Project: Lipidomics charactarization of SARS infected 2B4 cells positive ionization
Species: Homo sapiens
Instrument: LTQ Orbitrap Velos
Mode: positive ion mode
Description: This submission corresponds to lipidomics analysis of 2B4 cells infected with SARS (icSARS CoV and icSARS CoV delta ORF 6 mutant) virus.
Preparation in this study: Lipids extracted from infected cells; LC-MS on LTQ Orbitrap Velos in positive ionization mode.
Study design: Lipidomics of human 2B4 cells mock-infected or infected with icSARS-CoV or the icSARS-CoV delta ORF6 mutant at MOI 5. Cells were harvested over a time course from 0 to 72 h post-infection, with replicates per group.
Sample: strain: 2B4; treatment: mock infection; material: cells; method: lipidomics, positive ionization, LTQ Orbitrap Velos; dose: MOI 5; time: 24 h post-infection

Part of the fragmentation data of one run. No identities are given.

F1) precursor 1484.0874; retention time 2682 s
975.902:16 | 949.793:16 | 821.952:14 | 820.672:12 | 819.857:15 | 795.134:37 | 766.785:16 | 761.653:11 | 760.409:13 | 751.714:15 | 750.658:33 | 749.656:100 | 748.756:66 | 736.732:60 | 735.549:74 | 734.787:18 | 733.834:16 | 730.673:13 | 718.678:21 | 716.689:26 | 704.745:20 | 692.824:27

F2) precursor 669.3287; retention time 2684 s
652.301:100 | 340.020:27 | 295.303:84 | 277.280:8

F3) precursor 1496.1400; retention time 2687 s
1437.271:12 | 945.732:4 | 944.737:6 | 918.781:4 | 776.656:9 | 775.672:13 | 774.808:6 | 762.600:57 | 761.637:100 | 760.598:56 | 750.703:11 | 749.630:10 | 748.720:8 | 736.674:36 | 735.614:74 | 734.616:47

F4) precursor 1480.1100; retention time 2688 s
1421.231:13 | 945.849:8 | 943.830:7 | 903.789:5 | 776.696:5 | 775.722:8 | 774.714:29 | 762.749:27 | 761.728:54 | 760.653:100 | 748.601:30 | 746.713:40 | 745.743:7 | 744.693:7 | 734.712:52 | 733.692:7 | 732.682:35 | 720.632:89 | 719.626:72 | 718.665:46 | 706.653:6 | 693.729:6

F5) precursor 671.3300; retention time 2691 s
654.258:100 | 341.966:16 | 341.057:5 | 340.073:12 | 297.346:24 | 296.246:18 | 295.266:56 | 277.342:7

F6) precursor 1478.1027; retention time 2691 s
1420.230:4 | 1419.197:11 | 943.787:13 | 901.777:4 | 786.913:5 | 774.781:16 | 762.757:4 | 761.765:6 | 760.637:67 | 748.682:7 | 746.625:6 | 744.699:6 | 734.643:5 | 733.625:3 | 732.714:12 | 719.423:4 | 718.632:100 | 717.690:11 | 716.627:7 | 692.624:6

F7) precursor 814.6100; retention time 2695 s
771.555:48 | 755.570:8 | 691.580:4 | 673.589:41 | 629.608:14 | 186.014:9 | 184.986:24 | 184.018:100

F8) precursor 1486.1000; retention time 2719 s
1467.930:10 | 1427.085:12 | 966.749:12 | 900.621:10 | 796.666:27 | 794.790:42 | 793.931:13 | 784.760:8 | 782.684:14 | 780.793:10 | 770.840:25 | 768.643:100 | 765.801:11 | 750.823:9 | 744.656:24 | 742.865:13 | 737.733:11 | 732.647:9 | 719.551:12 | 718.705:45 | 716.662:16 | 692.762:30

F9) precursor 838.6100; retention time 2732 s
653.606:44 | 186.020:4 | 185.017:19 | 184.019:100

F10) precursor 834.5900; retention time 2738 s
775.585:18 | 774.584:10 | 651.554:4 | 649.661:4 | 184.022:100

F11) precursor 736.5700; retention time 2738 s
186.076:11 | 185.075:25 | 184.072:100

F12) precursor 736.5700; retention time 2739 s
378.271:6 | 186.029:14 | 185.038:30 | 184.041:100

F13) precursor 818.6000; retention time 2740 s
759.589:11 | 758.580:6 | 677.617:30 | 633.657:14 | 550.438:12 | 184.029:100

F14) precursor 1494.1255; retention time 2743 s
1435.229:6 | 944.717:6 | 943.689:10 | 917.776:5 | 774.725:14 | 762.681:4 | 761.620:16 | 760.636:100 | 748.639:12 | 734.605:86 | 733.651:11 | 732.602:5

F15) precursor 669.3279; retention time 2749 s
652.269:100 | 613.464:7 | 340.002:30 | 295.261:79 | 277.282:7

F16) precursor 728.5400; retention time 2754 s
710.611:28 | 669.502:11 | 587.583:15 | 366.277:45 | 365.285:100 | 364.281:83 | 363.302:15

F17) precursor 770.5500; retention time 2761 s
630.298:4 | 629.584:100 | 628.650:19 | 627.639:9 | 184.035:11

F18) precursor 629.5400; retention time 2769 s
345.263:5 | 343.305:55 | 342.301:100 | 341.324:67 | 270.205:6 | 269.201:5 | 203.160:3

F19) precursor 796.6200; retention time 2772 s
737.522:9 | 656.329:4 | 655.585:100 | 654.622:21 | 653.583:8 | 184.953:7 | 184.005:79

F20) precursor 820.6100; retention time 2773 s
679.583:39 | 554.373:3 | 551.333:6 | 550.326:3 | 184.988:10 | 184.003:100

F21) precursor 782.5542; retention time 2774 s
724.295:4 | 723.569:100 | 641.643:6 | 627.612:12 | 599.570:18 | 184.057:93

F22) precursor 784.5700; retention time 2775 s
725.541:18 | 724.545:31 | 600.555:5 | 184.941:8 | 183.999:100

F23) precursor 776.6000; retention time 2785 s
758.580:12 | 635.587:4 | 418.285:4 | 392.296:13 | 390.282:50 | 387.289:18 | 385.285:4 | 185.999:8 | 185.008:25 | 184.024:100

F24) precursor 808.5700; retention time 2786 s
750.273:3 | 749.549:62 | 653.602:11 | 625.545:11 | 184.888:4 | 183.996:100

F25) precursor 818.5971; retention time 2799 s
774.536:3 | 759.615:13 | 677.723:7 | 633.650:7 | 550.379:18 | 508.434:3 | 184.064:100

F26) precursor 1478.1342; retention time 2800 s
1419.171:7 | 943.719:9 | 901.734:4 | 774.641:13 | 760.644:100 | 758.662:3 | 744.631:20 | 734.604:21 | 732.684:11 | 718.606:83

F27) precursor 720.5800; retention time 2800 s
579.562:10 | 480.360:3 | 479.362:3 | 185.994:8 | 185.000:23 | 184.026:100

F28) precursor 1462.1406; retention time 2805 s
1403.136:6 | 927.771:8 | 901.713:9 | 758.652:13 | 744.641:99 | 732.613:14 | 718.627:100

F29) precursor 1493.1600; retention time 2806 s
1434.189:19 | 958.748:7 | 957.793:3 | 902.681:9 | 789.753:14 | 788.753:12 | 775.649:95 | 774.639:100 | 762.681:6 | 761.688:22 | 760.776:24 | 758.547:7 | 749.715:24 | 748.630:41 | 747.732:14 | 746.643:8 | 745.744:28 | 744.590:35 | 733.592:30 | 732.662:34 | 719.595:80 | 718.611:80

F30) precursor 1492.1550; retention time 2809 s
1433.193:10 | 957.726:7 | 788.653:16 | 774.645:100 | 760.625:19 | 758.759:8 | 748.641:34 | 747.647:14 | 746.729:21 | 745.696:13 | 744.626:36 | 732.608:26 | 718.617:93

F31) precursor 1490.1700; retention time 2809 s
1431.180:7 | 929.819:7 | 928.841:8 | 927.814:7 | 772.728:6 | 771.635:8 | 770.690:3 | 760.656:15 | 759.689:11 | 758.668:13 | 746.680:100 | 745.661:99 | 744.666:87 | 720.672:4 | 719.731:5 | 718.698:5

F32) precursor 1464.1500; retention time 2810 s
1405.321:10 | 929.812:5 | 928.764:7 | 927.720:3 | 903.790:3 | 902.734:6 | 901.727:5 | 760.656:16 | 759.669:10 | 758.654:7 | 747.278:3 | 746.655:100 | 745.652:79 | 744.653:50 | 734.668:7 | 733.663:11 | 732.654:15 | 720.630:44 | 719.644:72 | 718.642:77

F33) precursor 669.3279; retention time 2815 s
652.252:100 | 613.464:14 | 340.003:26 | 295.265:81 | 277.265:8

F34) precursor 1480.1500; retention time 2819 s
1421.177:17 | 945.722:8 | 944.754:8 | 776.729:11 | 775.643:15 | 774.637:19 | 762.608:64 | 761.628:97 | 760.643:76 | 748.631:12 | 746.647:41 | 745.614:22 | 744.660:12 | 736.672:14 | 735.638:19 | 734.628:39 | 733.615:17 | 732.600:10 | 720.610:63 | 719.629:100 | 718.608:60 | 706.663:6

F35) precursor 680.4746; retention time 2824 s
668.883:6 | 663.486:16 | 662.512:13 | 624.529:100 | 623.542:16 | 622.857:3 | 568.332:6 | 557.724:8 | 535.570:3

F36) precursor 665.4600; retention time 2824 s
609.394:13 | 553.330:68 | 552.327:29 | 551.317:3 | 497.268:100 | 496.265:75 | 495.260:14 | 441.205:13 | 440.203:14 | 439.201:4

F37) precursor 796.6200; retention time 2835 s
796.614:4 | 737.584:18 | 655.621:23 | 654.689:4 | 613.579:4 | 185.045:7 | 184.053:100

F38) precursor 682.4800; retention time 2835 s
674.593:15 | 673.894:44 | 665.587:94 | 664.673:66 | 626.363:73 | 608.543:7 | 558.617:95 | 557.556:9 | 536.494:100 | 520.568:52 | 504.569:30 | 502.566:95 | 490.491:12 | 439.402:13 | 388.340:8 | 345.266:43 | 311.322:14 | 280.274:9 | 265.217:8 | 264.273:86 | 244.861:8 | 185.025:9

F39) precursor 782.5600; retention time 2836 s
723.547:32 | 641.611:14 | 628.262:3 | 627.577:100 | 599.568:5 | 184.062:31

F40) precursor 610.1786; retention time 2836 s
553.330:4 | 498.271:5 | 497.268:24 | 496.265:9 | 441.205:6 | 440.202:3 | 418.992:6 | 415.033:8 | 400.981:9 | 355.067:100 | 344.973:6 | 299.059:20 | 285.007:35 | 281.049:13 | 239.093:14 | 221.082:26 | 167.054:4 | 149.043:14 | 91.057:4

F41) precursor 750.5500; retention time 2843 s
732.592:37 | 609.560:12 | 392.294:53 | 390.270:78 | 387.293:48 | 365.120:4 | 364.242:100 | 361.266:19 | 359.253:17 | 186.088:6 | 185.007:10 | 184.036:29

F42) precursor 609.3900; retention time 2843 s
553.330:19 | 552.328:4 | 497.268:100 | 496.265:50 | 495.262:6 | 441.205:26 | 440.203:21 | 439.199:6 | 384.139:4

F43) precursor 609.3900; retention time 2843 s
554.044:4 | 553.354:100 | 552.404:24 | 497.312:8 | 496.297:4 | 355.075:30

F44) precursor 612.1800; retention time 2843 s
420.990:15 | 402.979:25 | 357.065:87 | 356.067:31 | 355.067:54 | 344.972:15 | 301.056:34 | 300.059:19 | 299.059:38 | 287.004:86 | 286.007:41 | 285.007:100 | 283.046:19 | 281.049:24 | 241.089:18 | 239.093:30 | 223.079:23 | 222.083:19 | 221.082:61 | 167.054:18 | 149.044:58 | 91.057:33

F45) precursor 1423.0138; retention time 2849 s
1364.172:6 | 930.021:9 | 907.402:6 | 903.762:40 | 902.837:11 | 901.769:88 | 885.573:11 | 845.180:6 | 800.737:9 | 748.646:6 | 744.664:16 | 734.487:7 | 720.744:59 | 719.802:29 | 718.725:60 | 705.716:100 | 704.461:10 | 703.712:42 | 679.782:6 | 678.683:16 | 677.546:7 | 480.350:4

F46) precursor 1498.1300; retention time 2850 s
978.738:20 | 975.918:21 | 794.712:76 | 780.747:70 | 780.016:20 | 775.722:39 | 764.690:38 | 763.715:93 | 762.741:34 | 761.686:28 | 751.651:22 | 750.860:100 | 749.593:54 | 748.730:42 | 747.757:23 | 737.611:27 | 735.715:27 | 732.657:62 | 723.856:26 | 722.792:21 | 721.757:26 | 718.726:76

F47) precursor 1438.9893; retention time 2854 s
1380.331:6 | 904.828:4 | 903.791:5 | 902.757:8 | 901.821:3 | 747.780:9 | 746.679:9 | 735.678:14 | 734.675:15 | 733.701:15 | 732.659:12 | 721.650:100 | 720.674:92 | 719.663:78 | 718.662:61 | 706.604:4 | 693.577:8 | 692.713:11

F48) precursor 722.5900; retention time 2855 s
186.076:11 | 185.075:27 | 184.072:100

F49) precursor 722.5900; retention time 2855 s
663.483:44 | 364.243:5 | 186.003:13 | 184.998:33 | 184.020:100

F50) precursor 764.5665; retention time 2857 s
746.681:23 | 663.509:9 | 623.580:45 | 579.635:7 | 406.341:7 | 404.411:11 | 392.331:18 | 387.291:46 | 378.294:100 | 373.378:6 | 187.015:3 | 186.062:9 | 185.015:14 | 184.055:37

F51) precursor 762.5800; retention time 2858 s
378.276:4 | 186.034:11 | 185.010:28 | 184.048:100

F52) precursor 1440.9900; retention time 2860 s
1382.204:9 | 904.785:9 | 903.705:9 | 735.733:11 | 734.722:13 | 723.717:6 | 722.602:10 | 721.655:93 | 720.650:100 | 719.720:6 | 718.689:3

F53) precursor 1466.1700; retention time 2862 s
1407.240:8 | 929.807:7 | 903.716:8 | 760.644:20 | 748.623:12 | 747.660:18 | 746.649:100 | 745.712:4 | 734.687:16 | 722.614:3 | 721.675:6 | 720.639:93 | 719.629:10 | 718.697:6

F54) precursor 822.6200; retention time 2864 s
822.625:5 | 185.020:14 | 184.047:100

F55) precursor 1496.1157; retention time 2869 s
1437.221:17 | 958.824:7 | 931.889:7 | 789.704:7 | 776.746:12 | 775.709:29 | 774.660:14 | 763.697:8 | 762.705:33 | 761.738:41 | 760.712:18 | 750.711:27 | 749.728:78 | 748.657:100 | 747.715:70 | 746.620:24 | 736.579:16 | 735.666:36 | 734.676:13 | 722.668:23 | 721.660:26 | 720.732:15

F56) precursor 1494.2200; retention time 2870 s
1435.337:10 | 931.783:7 | 930.778:9 | 929.674:4 | 774.657:14 | 773.695:8 | 772.677:3 | 762.680:11 | 761.684:18 | 760.647:22 | 748.667:62 | 747.678:100 | 746.671:67 | 734.624:13 | 722.680:3 | 721.647:7 | 720.654:15

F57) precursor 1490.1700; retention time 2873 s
1431.294:6 | 929.790:5 | 927.713:8 | 772.753:15 | 770.751:7 | 760.729:11 | 758.695:10 | 746.687:100 | 745.815:5 | 744.656:58 | 720.651:8 | 718.642:8

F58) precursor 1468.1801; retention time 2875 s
1409.183:12 | 931.872:7 | 930.857:9 | 905.864:4 | 904.756:7 | 903.712:3 | 762.651:12 | 761.709:22 | 760.606:11 | 749.704:6 | 748.691:82 | 747.666:100 | 746.675:57 | 736.759:9 | 735.731:19 | 734.764:11 | 722.644:61 | 721.649:96 | 720.707:62

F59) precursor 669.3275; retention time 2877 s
652.261:100 | 613.482:22 | 612.485:4 | 339.964:26 | 295.263:85 | 277.278:8

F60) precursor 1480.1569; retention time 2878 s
1421.259:7 | 943.727:11 | 917.749:4 | 903.682:4 | 774.761:13 | 762.731:3 | 761.602:6 | 760.633:68 | 748.645:9 | 747.729:6 | 746.664:40 | 734.698:35 | 733.641:6 | 720.654:100 | 719.663:9 | 718.657:4

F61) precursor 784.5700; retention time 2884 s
725.554:16 | 724.574:20 | 643.617:4 | 629.624:6 | 184.994:6 | 184.041:100

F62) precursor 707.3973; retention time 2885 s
690.425:33 | 689.744:5 | 566.559:4 | 351.329:50 | 333.331:14 | 321.983:17 | 185.021:12 | 184.023:100

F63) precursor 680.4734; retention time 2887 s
663.572:78 | 662.540:66 | 626.876:16 | 624.441:100 | 620.549:14 | 583.710:4 | 579.615:6 | 568.344:17 | 557.642:6 | 474.346:6 | 396.472:13 | 393.707:8 | 385.323:6 | 371.413:13 | 322.194:6 | 213.261:11 | 185.081:7 | 184.189:13
